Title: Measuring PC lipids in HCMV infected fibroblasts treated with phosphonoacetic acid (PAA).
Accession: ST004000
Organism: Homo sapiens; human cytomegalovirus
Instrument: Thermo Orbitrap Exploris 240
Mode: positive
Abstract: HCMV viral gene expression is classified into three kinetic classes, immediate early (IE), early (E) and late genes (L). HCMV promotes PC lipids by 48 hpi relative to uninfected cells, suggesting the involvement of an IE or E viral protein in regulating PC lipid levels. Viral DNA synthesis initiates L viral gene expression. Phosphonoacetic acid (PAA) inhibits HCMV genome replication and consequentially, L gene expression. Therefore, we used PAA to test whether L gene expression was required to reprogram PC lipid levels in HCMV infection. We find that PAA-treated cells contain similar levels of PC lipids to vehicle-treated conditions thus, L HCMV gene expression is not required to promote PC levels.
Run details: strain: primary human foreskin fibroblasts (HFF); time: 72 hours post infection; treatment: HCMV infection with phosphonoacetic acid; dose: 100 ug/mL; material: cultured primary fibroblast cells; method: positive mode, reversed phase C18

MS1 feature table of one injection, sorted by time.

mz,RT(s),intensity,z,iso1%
1797.4857,750,1.6e5,-,-
467.3825,750,9.6e4,-,-
908.8073,750,9.2e4,-,-
904.8671,750,8.5e4,-,-
624.2364,750,7.8e4,-,-
812.7275,751,1.8e5,1,78
805.5497,751,1.6e5,-,-
446.8876,751,1.6e5,-,-
712.6963,751,9.5e4,-,-
770.6810,752,6.6e5,1,66
834.7903,752,1.7e5,1,69
675.6047,752,1.6e5,-,-
826.7434,752,1.2e5,-,-
371.3675,752,1.2e5,-,-
840.7578,752,1.2e5,-,-
726.7079,752,1.0e5,-,-
248.0255,752,9.6e4,-,-
680.7027,752,9.3e4,-,-
226.1995,752,8.3e4,-,-
453.3666,752,8.3e4,-,-
824.7703,752,6.4e4,-,-
687.6051,753,5.4e5,1,39
430.9135,753,5.1e5,-,-
876.8365,753,1.3e5,-,-
533.4389,753,1.1e5,-,-
444.4046,753,8.9e4,-,-
738.5495,753,7.2e4,-,-
950.7642,753,6.8e4,-,-
682.6496,754,6.9e5,1,55
857.7569,754,4.6e5,1,52
766.7415,754,3.8e5,1,51
873.7316,754,2.4e5,-,-
978.8478,754,1.8e5,1,80
562.4017,754,1.5e5,-,-
282.2215,754,1.5e5,-,-
753.5678,754,1.1e5,-,-
703.5775,754,8.8e4,-,-
1012.9261,755,8.2e5,1,73
790.7434,755,6.9e5,1,62
970.8790,755,5.9e5,1,71
933.7881,755,2.6e5,1,80
570.4570,755,1.1e5,-,-
705.4214,755,1.1e5,-,-
562.4464,755,8.4e4,-,-
725.6204,756,7.0e5,1,60
916.8325,756,5.6e5,1,68
998.9095,756,4.9e5,1,76
741.5950,756,2.1e5,-,-
949.7617,756,1.6e5,-,-
860.8064,756,1.1e5,1,87
489.3128,757,1.2e5,-,-
530.4195,757,1.0e5,-,-
761.5890,757,9.9e4,-,-
447.3466,757,9.9e4,-,-
724.5341,757,8.3e4,-,-
800.5933,757,7.2e4,-,-
498.2444,757,6.3e4,-,-
1274.0510,758,2.0e5,1,73
977.8930,758,1.8e5,-,-
559.4935,758,1.0e5,-,-
821.1902,758,7.1e4,-,-
485.4675,758,6.2e4,-,-
899.7464,759,5.7e5,1,63
871.6475,760,1.4e5,-,-
778.5542,760,1.0e5,-,-
792.7539,760,9.7e4,-,-
708.6651,760,2.1e5,-,-
996.8948,761,3.1e5,1,79
702.8630,761,1.3e5,-,-
658.5098,761,9.1e4,-,-
788.7279,762,4.9e5,1,71
1038.9421,762,4.3e5,1,69
830.7751,762,3.3e5,1,61
802.7435,762,2.8e5,1,70
751.6365,762,2.8e5,1,72
1024.9268,762,2.6e5,1,70
1010.9105,762,2.4e5,-,-
490.3888,762,2.3e5,-,-
816.7587,762,2.2e5,1,51
959.8042,762,2.2e5,1,57
297.2188,762,1.9e5,-,-
1300.0652,762,1.6e5,1,76
422.3263,762,1.4e5,-,-
593.5977,762,1.1e5,-,-
277.1797,762,1.0e5,-,-
907.2597,762,8.9e4,-,-
453.4777,762,8.3e4,-,-
695.7208,762,7.8e4,-,-
1328.2207,763,8.0e5,1,90
726.7120,763,7.7e5,1,56
754.7432,763,7.5e5,-,-
670.6496,763,7.4e5,1,62
755.7469,763,6.9e5,-,-
925.7618,763,5.8e5,1,74
1306.2393,763,4.3e5,-,-
741.7311,763,4.2e5,-,-
1065.8832,763,2.9e5,1,83
691.5788,763,2.5e5,-,-
591.4365,763,1.0e5,-,-
257.2263,763,8.8e4,-,-
520.4357,763,8.3e4,-,-
810.7904,764,2.7e5,-,-
436.3252,764,2.6e5,-,-
386.3783,764,2.1e5,-,-
698.2547,764,1.6e5,-,-
550.4100,764,1.1e5,-,-
439.4622,764,1.1e5,-,-
1022.9108,764,1.1e5,-,-
577.4208,764,1.0e5,-,-
507.4238,764,9.3e4,-,-
1354.2357,765,4.1e5,1,91
866.8168,765,3.2e5,1,58
639.6591,765,3.1e5,-,-
667.6901,765,2.7e5,-,-
778.5894,765,1.5e5,-,-
596.6086,765,1.0e5,-,-
575.1748,765,8.1e4,-,-
717.5942,766,5.2e5,1,56
951.7762,766,1.4e5,-,-
578.4413,766,1.2e5,-,-
753.5677,766,1.0e5,-,-
300.0722,766,9.1e4,-,-
835.2387,766,8.7e4,-,-
1380.2513,767,6.2e5,1,99
942.8482,767,4.2e5,1,50
935.8036,767,3.9e5,1,79
1091.8977,767,3.0e5,-,-
906.8841,767,2.5e5,1,52
981.8659,767,2.0e5,-,-
1064.9574,767,1.4e5,-,-
726.5022,767,1.2e5,-,-
786.6002,767,1.0e5,-,-
243.2108,767,8.7e4,-,-
531.4620,767,8.1e4,-,-
467.4933,767,7.2e4,-,-
884.8075,767,6.7e4,-,-
1000.9261,768,7.3e5,1,78
836.8063,768,6.8e5,1,63
986.9107,768,6.4e5,1,55
920.9005,768,3.7e5,1,64
878.8535,768,2.4e5,1,82
724.6785,768,2.4e5,-,-
562.4467,768,1.1e5,-,-
419.3156,768,1.0e5,-,-
850.7854,768,8.9e4,-,-
533.4027,768,7.2e4,-,-
734.6808,769,2.5e5,1,73
892.8692,769,1.8e5,-,-
841.7613,769,1.6e5,-,-
761.2204,769,1.5e5,-,-
592.4570,769,9.5e4,-,-
468.3892,769,7.9e4,-,-
240.2322,769,7.9e4,-,-
547.4183,769,7.3e4,-,-
311.2945,769,6.8e4,-,-
496.4198,769,6.4e4,-,-
892.8328,770,5.9e5,1,51
814.7435,770,5.0e5,1,71
980.8634,770,2.7e5,-,-
828.7590,770,2.5e5,1,63
777.6517,770,2.2e5,1,72
842.7716,770,2.1e5,1,46
978.9331,770,1.1e5,-,-
982.8701,770,9.8e4,-,-
856.7905,771,3.3e5,1,64
918.8845,772,1.5e5,1,58
910.8233,772,1.2e5,-,-
453.3668,772,6.6e4,-,-
862.8221,773,4.6e5,1,71
904.8691,773,2.4e5,1,64
933.9041,773,1.4e5,-,-
867.7772,773,1.1e5,-,-
764.7278,774,6.3e5,1,77
727.6362,774,3.5e5,-,-
792.7590,774,3.1e5,1,55
946.9159,774,2.3e5,1,63
806.7745,775,6.3e5,1,57
918.8483,775,4.5e5,1,68
778.7432,775,4.0e5,1,62
728.6396,775,2.9e5,-,-
1002.9385,775,2.3e5,1,53
1007.8817,775,9.2e4,-,-
213.2042,775,7.3e4,-,-
547.4547,775,6.6e4,-,-
707.4902,775,6.3e4,-,-
298.2111,775,6.2e4,-,-
760.6969,776,9.6e4,-,-
962.8222,776,6.8e4,-,-
651.8660,776,6.5e4,-,-
312.3260,777,1.1e5,-,-
964.9250,778,6.6e5,1,81
922.8794,778,5.8e5,1,80
950.9073,778,4.1e5,1,88
936.8950,778,3.5e5,1,68
885.7875,778,1.7e5,1,59
1029.9600,778,1.1e5,-,-
685.4349,778,7.2e4,-,-
1026.9413,779,2.1e5,1,73
888.8380,779,9.8e4,-,-
556.4416,779,6.3e4,-,-
956.8635,780,7.5e5,1,78
1040.9577,780,3.0e5,1,85
1006.8802,780,1.3e5,-,-
654.3133,780,1.1e5,-,-
889.8387,780,9.5e4,-,-
753.7305,780,9.2e4,-,-
710.6806,781,2.2e5,1,62
944.8636,781,2.0e5,1,76
872.6498,781,1.0e5,-,-
624.8470,781,1.0e5,-,-
530.4204,781,9.2e4,-,-
769.6257,782,1.3e5,-,-
1024.9270,782,1.2e5,1,76
778.5539,782,1.0e5,-,-
453.4779,782,9.5e4,-,-
610.6244,782,8.4e4,-,-
804.7591,783,6.2e5,1,70
753.6522,783,5.2e5,1,63
818.7750,783,4.7e5,1,71
911.8036,783,3.2e5,1,64
927.7777,783,1.7e5,-,-
236.1726,783,7.7e4,-,-
970.8785,783,7.5e4,-,-
982.8793,784,3.6e5,1,76
1052.9571,784,1.1e5,1,54
238.1027,784,7.4e4,-,-
468.3891,784,6.5e4,-,-
1066.9736,785,1.1e5,1,59
438.3788,785,7.9e4,-,-
444.4045,785,7.5e4,-,-
1038.9419,785,7.5e4,1,89
394.3464,785,7.4e4,-,-
467.3827,785,6.6e4,-,-
988.9264,786,5.4e5,1,72
937.8191,786,2.7e5,1,73
610.1839,786,1.9e5,-,-
626.2820,786,1.0e5,-,-
1002.9414,787,5.5e5,1,67
953.7930,787,1.3e5,-,-
736.6963,787,1.1e5,-,-
971.8830,787,8.6e4,-,-
447.3467,787,8.1e4,-,-
876.8003,787,6.3e4,-,-
206.1903,788,9.3e4,-,-
575.1749,788,7.4e4,-,-
816.7590,789,5.9e5,1,62
830.7742,789,3.7e5,1,69
844.7898,789,2.6e5,1,64
838.8206,789,2.4e5,1,44
779.6677,789,2.2e5,1,61
908.8985,789,1.4e5,-,-
880.8687,789,1.3e5,1,73
922.9152,789,1.2e5,-,-
1000.9261,790,4.1e5,1,80
858.8061,790,3.9e5,1,81
1029.9615,790,2.7e5,-,-
802.7286,790,8.2e4,-,-
719.4367,790,7.3e4,-,-
558.4517,790,6.8e4,-,-
498.2438,790,6.5e4,-,-
1014.9416,791,3.0e5,-,-
1028.9580,791,2.6e5,-,-
914.8527,791,1.2e5,-,-
740.7268,791,1.1e5,-,-
821.1901,791,7.9e4,-,-
536.1653,791,7.5e4,-,-
1042.9732,792,4.5e5,1,79
703.6363,792,1.0e5,-,-
963.8349,792,1.0e5,1,84
705.4203,792,7.7e4,-,-
864.8374,793,4.3e5,1,49
948.9312,793,2.1e5,1,66
906.8848,793,2.1e5,1,84
920.8644,793,1.7e5,1,74
921.9044,793,1.1e5,-,-
738.5498,793,9.5e4,-,-
443.2194,793,8.5e4,-,-
745.6260,794,2.0e5,1,59
934.9156,794,1.7e5,-,-
1008.8946,794,1.6e5,1,71
1119.9292,794,1.5e5,1,85
869.7926,794,1.3e5,-,-
240.2323,794,7.9e4,-,-
614.5352,794,6.3e4,-,-
780.7590,795,7.6e5,1,53
794.7747,795,6.2e5,1,59
762.7121,795,2.8e5,1,49
1431.3592,795,1.2e5,1,95
804.7588,795,9.4e4,-,-
800.7277,796,2.6e5,1,65
1068.9896,796,1.8e5,-,-
592.4572,796,1.1e5,-,-
1031.9773,796,9.7e4,-,-
556.4418,796,9.2e4,-,-
1041.9612,796,8.9e4,-,-
496.4201,796,7.3e4,-,-
946.8798,797,2.7e5,1,46
890.8527,797,1.6e5,1,59
306.2903,797,7.1e4,-,-
974.9470,797,6.6e4,-,-
318.2444,798,1.1e5,-,-
718.8379,798,7.0e4,-,-
687.2016,798,6.8e4,-,-
984.8948,799,3.8e5,1,60
971.8614,799,1.7e5,-,-
970.8577,799,1.4e5,-,-
920.8418,799,1.3e5,-,-
695.7215,799,8.8e4,-,-
467.4935,799,8.6e4,-,-
324.2467,799,7.4e4,-,-
771.6417,800,1.3e5,-,-
1069.9931,800,1.2e5,-,-
1027.9460,800,1.0e5,-,-
1054.9728,800,9.1e4,-,-
908.2582,800,7.0e4,-,-
792.7593,801,8.5e5,1,55
834.8059,801,6.5e5,1,52
806.7748,801,4.5e5,1,46
755.6677,801,4.1e5,1,55
820.7905,801,3.6e5,1,55
972.8962,801,1.9e5,1,64
596.6086,801,1.0e5,-,-
908.8636,802,3.7e5,1,66
992.9554,802,2.1e5,1,61
950.9099,802,1.8e5,1,68
591.4361,802,1.3e5,-,-
964.9280,802,1.1e5,-,-
733.4524,802,7.1e4,-,-
819.5168,803,3.3e5,-,-
279.0933,803,1.7e5,-,-
826.7436,803,1.6e5,-,-
871.6475,803,1.6e5,1,64
862.6473,803,8.8e4,-,-
876.8003,803,7.8e4,-,-
800.5954,803,6.3e4,-,-
946.8581,804,9.6e4,-,-
976.9265,805,4.7e5,1,90
1010.9104,805,1.6e5,-,-
939.8343,805,1.3e5,-,-
431.2377,805,1.1e5,-,-
1092.3073,805,8.9e4,-,-
238.1027,805,7.5e4,-,-
210.1853,805,7.2e4,-,-
463.4256,805,6.6e4,-,-
1018.9723,806,5.3e5,1,77
1004.9550,806,4.1e5,1,54
990.9427,806,2.9e5,1,82
940.8375,806,1.3e5,-,-
262.1518,806,7.0e4,-,-
651.8660,806,7.0e4,-,-
497.3814,806,6.5e4,-,-
560.8708,806,6.3e4,-,-
762.2194,807,1.0e5,-,-
1095.0049,807,9.2e4,-,-
236.1727,807,8.2e4,-,-
738.7121,808,2.1e5,1,57
685.4354,808,1.0e5,-,-
1011.9141,808,9.4e4,-,-
822.8009,808,9.4e4,-,-
743.6674,808,9.0e4,-,-
468.3891,808,7.7e4,-,-
266.2226,808,7.7e4,-,-
732.5527,808,7.2e4,-,-
1002.9419,809,7.6e5,1,75
846.8058,809,6.1e5,1,58
1030.9725,809,5.6e5,1,79
781.6835,809,4.7e5,1,59
1016.9585,809,4.3e5,1,77
803.7390,809,2.6e5,1,57
797.6579,809,1.3e5,-,-
575.1749,809,9.0e4,-,-
611.1847,809,8.6e4,-,-
878.8164,809,8.5e4,-,-
981.8243,809,7.8e4,-,-
258.2703,809,6.2e4,-,-
832.7906,810,6.4e5,1,58
965.8507,810,2.0e5,1,74
574.4465,810,8.4e4,-,-
453.4780,810,6.2e4,-,-
217.1072,811,8.7e4,-,-
438.3785,811,8.4e4,-,-
540.4469,811,6.4e4,-,-
760.5845,812,8.6e4,-,-
705.4208,812,8.2e4,-,-
724.5340,812,8.1e4,-,-
906.2581,812,7.4e4,-,-
512.4152,812,7.3e4,-,-
237.1961,812,6.8e4,-,-
544.1374,812,6.5e4,-,-
1071.0048,813,6.5e5,1,62
1028.9581,813,5.5e5,1,58
1056.9899,813,3.4e5,1,73
1042.9742,813,3.2e5,-,-
764.7276,813,1.4e5,1,68
226.1995,813,1.4e5,-,-
248.0255,813,1.1e5,-,-
488.8721,813,1.1e5,-,-
447.3468,813,1.0e5,-,-
591.4367,813,7.6e4,-,-
806.7745,813,7.4e4,-,-
